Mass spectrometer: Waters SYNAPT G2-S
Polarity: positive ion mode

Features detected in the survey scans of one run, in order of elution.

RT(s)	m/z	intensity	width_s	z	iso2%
7	141.959	3.8e2	20	-	-
25	129.139	2.4e3	3	-	-
25	171.149	4.6e2	6	-	-
27	101.020	8.1e3	4	1	-
27	189.047	5.0e3	9	-	-
28	258.972	5.4e3	3	-	-
28	124.036	4.6e3	3	-	-
28	143.042	4.3e3	6	-	-
28	126.973	3.9e3	3	-	-
28	156.965	3.7e3	3	-	-
28	144.992	2.2e3	4	-	-
28	251.161	1.7e3	4	-	-
28	125.987	5.6e2	4	-	-
29	273.144	2.6e3	4	-	-
29	291.155	2.3e3	3	-	-
30	189.160	4.7e3	3	-	-
32	395.095	2.2e3	6	-	-
32	379.122	2.1e3	5	-	-
32	203.053	1.6e3	5	-	-
32	250.093	1.5e3	4	-	-
33	689.210	8.5e3	5	-	-
33	225.123	5.6e3	5	-	-
33	132.102	4.4e3	4	-	-
33	160.097	3.9e3	4	-	-
34	110.072	6.5e3	4	-	-
34	171.077	6.0e3	4	-	-
34	132.066	6.0e3	4	-	-
34	248.113	5.6e3	5	-	-
34	152.082	5.3e3	4	-	-
34	129.103	4.3e3	4	-	-
34	156.077	3.7e3	6	-	-
34	125.071	2.7e3	6	-	-
34	180.077	2.6e3	4	-	-
34	277.090	2.2e3	5	-	-
34	102.056	2.2e3	4	-	-
34	453.125	1.8e3	4	-	-
34	206.103	1.1e3	6	-	-
34	293.064	9.7e2	5	-	-
34	202.107	7.6e2	11	-	-
34	244.079	7.4e2	6	-	-
34	246.096	6.8e2	8	-	-
34	351.069	6.6e2	5	-	-
34	260.125	6.4e2	5	-	-
34	176.091	6.2e2	6	-	-
34	174.077	6.1e2	8	-	-
34	244.166	6.1e2	6	-	-
35	170.093	6.5e3	7	-	-
35	245.114	4.3e3	6	-	-
35	409.074	4.0e3	4	-	-
35	393.100	3.2e3	3	-	-
35	187.108	2.9e3	5	-	-
35	351.176	2.7e3	3	-	-
35	239.139	2.6e3	3	-	-
35	260.113	2.5e3	4	-	-
35	247.130	1.9e3	3	-	-
35	186.076	1.9e3	4	-	-
35	291.130	1.7e3	5	-	-
35	175.109	1.7e3	7	-	-
35	112.076	1.7e3	6	-	-
35	255.135	1.7e3	5	-	-
35	258.145	1.6e3	4	-	-
35	147.113	1.5e3	5	-	-
35	176.128	1.4e3	5	-	-
35	216.098	1.3e3	4	-	-
35	146.028	1.2e3	8	-	-
35	320.145	1.2e3	5	-	-
35	276.119	9.7e2	6	-	-
35	184.073	8.5e2	4	-	-
35	379.182	8.0e2	6	-	-
35	220.118	7.4e2	7	-	-
35	242.115	6.5e2	5	-	-
35	159.077	6.3e2	6	-	-
35	292.104	6.2e2	5	-	-
37	124.087	8.5e3	4	-	-
37	189.087	7.2e3	5	1	-
37	166.098	6.9e3	4	-	-
37	353.112	5.9e3	3	-	-
37	110.060	4.4e3	3	-	-
37	194.093	3.4e3	4	1	-
37	162.023	3.3e3	8	-	-
37	101.060	3.2e3	7	-	-
37	333.164	2.5e3	4	-	-
37	269.125	2.4e3	4	-	-
37	867.238	2.1e3	6	-	-
37	291.155	1.9e3	7	-	-
37	370.136	1.8e3	3	-	-
37	227.064	1.8e3	5	-	-
37	254.069	1.7e3	4	-	-
37	166.050	1.5e3	3	-	-
37	242.101	1.4e3	4	-	-
37	324.095	1.3e3	4	-	-
37	851.263	1.2e3	4	-	-
37	140.082	1.1e3	4	-	-
37	286.091	9.7e2	6	-	-
37	218.103	9.7e2	9	-	-
37	109.076	8.9e2	7	-	-
37	154.000	8.5e2	3	-	-
37	241.031	8.4e2	13	-	-
37	219.098	6.5e2	9	-	-
37	246.144	5.8e2	14	-	-
